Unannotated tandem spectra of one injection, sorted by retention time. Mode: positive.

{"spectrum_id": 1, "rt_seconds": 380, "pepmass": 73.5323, "msms": [[56.0502, 100], [56.0582, 17], [56.5462, 11], [57.0342, 65], [67.9209, 10]]}

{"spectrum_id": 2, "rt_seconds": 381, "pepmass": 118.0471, "msms": [[55.0549, 13], [58.0658, 37], [59.0736, 38], [72.0813, 100]]}

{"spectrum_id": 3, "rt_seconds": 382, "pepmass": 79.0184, "msms": [[61.0115, 25], [63.9983, 62], [70.9044, 21], [76.4432, 7], [79.0217, 100]]}

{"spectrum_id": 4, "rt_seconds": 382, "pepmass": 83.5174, "msms": [[56.0502, 100], [57.3293, 62], [63.2178, 60], [71.7944, 69]]}

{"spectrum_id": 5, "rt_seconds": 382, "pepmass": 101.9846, "msms": [[56.9655, 100], [61.0079, 1], [70.0131, 16], [79.0183, 46], [88.0235, 26]]}

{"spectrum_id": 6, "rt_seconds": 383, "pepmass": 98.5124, "msms": [[56.0500, 1], [56.9655, 100], [57.0454, 4], [70.0656, 4], [81.0452, 1], [81.0701, 1]]}

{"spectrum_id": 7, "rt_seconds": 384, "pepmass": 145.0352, "msms": [[60.9871, 3], [62.9297, 9], [78.9975, 5], [84.9600, 3], [97.0078, 11], [99.0036, 2], [103.9558, 3], [104.0087, 4], [120.0235, 2], [121.9661, 20], [122.0193, 100], [140.0297, 2], [145.0351, 23]]}

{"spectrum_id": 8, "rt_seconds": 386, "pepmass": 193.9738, "msms": [[58.0658, 26], [107.0493, 18], [135.0439, 100], [152.9473, 2], [170.9574, 3], [176.0701, 2], [193.9730, 2]]}

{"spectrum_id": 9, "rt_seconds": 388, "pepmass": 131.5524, "msms": [[69.0704, 5], [78.9975, 3], [80.9931, 2], [86.0968, 100], [97.0079, 7], [99.0035, 23], [104.0090, 3], [120.0238, 1], [122.0193, 58]]}

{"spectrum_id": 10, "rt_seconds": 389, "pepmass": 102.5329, "msms": [[56.9655, 100], [59.0544, 2], [70.0131, 11], [73.0094, 2], [79.0184, 37], [88.0236, 20]]}

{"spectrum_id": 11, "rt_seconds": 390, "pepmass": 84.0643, "msms": [[56.0502, 100]]}

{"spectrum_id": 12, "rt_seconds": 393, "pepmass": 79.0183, "msms": [[56.5807, 5], [61.0114, 25], [62.9180, 4], [63.9984, 51], [67.2693, 5], [70.1742, 5], [71.2955, 9], [79.0217, 100]]}

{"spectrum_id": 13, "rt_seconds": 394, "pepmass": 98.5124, "msms": [[55.0548, 1], [56.9655, 100], [57.0454, 5], [70.0657, 2], [70.9992, 4], [81.0699, 1]]}

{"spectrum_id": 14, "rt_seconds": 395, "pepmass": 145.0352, "msms": [[60.9870, 4], [62.9297, 10], [78.9975, 5], [80.9932, 1], [84.9600, 4], [97.0079, 12], [103.9557, 3], [104.0086, 4], [120.0238, 2], [121.9662, 27], [122.0193, 100], [140.0298, 2], [145.0352, 23]]}

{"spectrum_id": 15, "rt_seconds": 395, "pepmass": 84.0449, "msms": [[56.0502, 21], [84.0448, 100]]}

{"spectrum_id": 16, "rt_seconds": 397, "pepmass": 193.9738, "msms": [[58.0658, 25], [59.0736, 1], [107.0493, 17], [135.0440, 100], [170.9572, 2], [176.0705, 3]]}

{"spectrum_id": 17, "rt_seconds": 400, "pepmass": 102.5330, "msms": [[56.9655, 100], [70.0131, 12], [79.0184, 45], [88.0236, 19]]}

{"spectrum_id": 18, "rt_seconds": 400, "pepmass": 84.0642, "msms": [[55.0550, 3], [56.0502, 100], [67.0549, 3]]}

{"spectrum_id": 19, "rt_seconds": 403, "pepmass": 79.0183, "msms": [[61.0112, 15], [63.7836, 6], [63.9984, 46], [70.8834, 5], [71.2944, 9], [75.2344, 5], [75.3759, 7], [79.0217, 100]]}

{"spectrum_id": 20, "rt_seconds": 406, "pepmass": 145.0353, "msms": [[60.9872, 4], [62.9297, 16], [70.9509, 1], [78.9975, 8], [84.9600, 4], [97.0078, 12], [103.9558, 4], [104.0088, 3], [120.0236, 1], [121.9662, 38], [122.0193, 100], [140.0297, 3], [145.0351, 25]]}

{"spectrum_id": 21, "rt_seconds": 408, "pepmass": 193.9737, "msms": [[58.0658, 26], [107.0493, 17], [135.0439, 100], [152.9468, 3], [170.9574, 3], [176.0703, 3]]}

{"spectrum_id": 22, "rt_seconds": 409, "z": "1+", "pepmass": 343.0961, "msms": [[56.9655, 56], [129.0220, 10], [131.0377, 19], [147.0326, 12], [149.0484, 39], [163.0066, 5], [165.0433, 2], [167.0587, 7], [170.0485, 2], [172.0639, 8], [179.0013, 9], [181.0170, 7], [197.0117, 23], [206.9966, 2], [215.0221, 7], [220.0280, 4], [235.0633, 11], [253.0741, 84], [261.0435, 5], [271.0848, 34], [276.0901, 18], [279.0534, 59], [294.1008, 6], [297.0637, 100], [302.0692, 28], [315.0743, 5], [320.0795, 25], [343.0955, 5]]}

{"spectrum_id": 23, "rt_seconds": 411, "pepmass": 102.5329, "msms": [[56.9655, 100], [70.0131, 11], [79.0183, 43], [88.0234, 16]]}

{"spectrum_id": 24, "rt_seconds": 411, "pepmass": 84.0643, "msms": [[56.0502, 100], [67.0548, 3]]}

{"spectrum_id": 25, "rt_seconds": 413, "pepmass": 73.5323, "msms": [[56.0501, 100], [57.0342, 47], [65.3843, 8], [71.1885, 19]]}

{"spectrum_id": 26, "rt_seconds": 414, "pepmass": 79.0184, "msms": [[55.8250, 5], [60.0435, 5], [61.0112, 11], [63.9984, 48], [65.6236, 5], [71.2982, 11], [73.8193, 5], [79.0217, 100]]}

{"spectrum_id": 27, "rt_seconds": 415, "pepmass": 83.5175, "msms": [[56.0503, 100], [71.8102, 63]]}

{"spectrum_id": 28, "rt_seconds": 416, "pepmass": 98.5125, "msms": [[56.0502, 2], [56.9655, 100], [57.0454, 7], [70.0656, 8]]}

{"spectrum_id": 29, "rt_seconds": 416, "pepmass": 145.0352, "msms": [[60.9871, 4], [62.9297, 25], [78.9976, 8], [84.9602, 6], [97.0078, 15], [103.9558, 7], [104.0089, 4], [120.0237, 3], [121.9662, 54], [122.0193, 100], [140.0299, 4], [145.0350, 26]]}

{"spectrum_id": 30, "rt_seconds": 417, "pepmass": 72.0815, "msms": [[53.0393, 2], [55.0186, 4], [55.0550, 42], [56.0501, 2], [57.0580, 12], [72.0813, 100]]}

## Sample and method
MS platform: Q Exactive Plus
Method: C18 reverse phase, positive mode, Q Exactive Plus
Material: backyard soil
Setting: city: Blue Springs
Extract: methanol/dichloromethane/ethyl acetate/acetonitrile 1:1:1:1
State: MO
Data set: Universtiy of Oklahoma USA soils 2019
Repository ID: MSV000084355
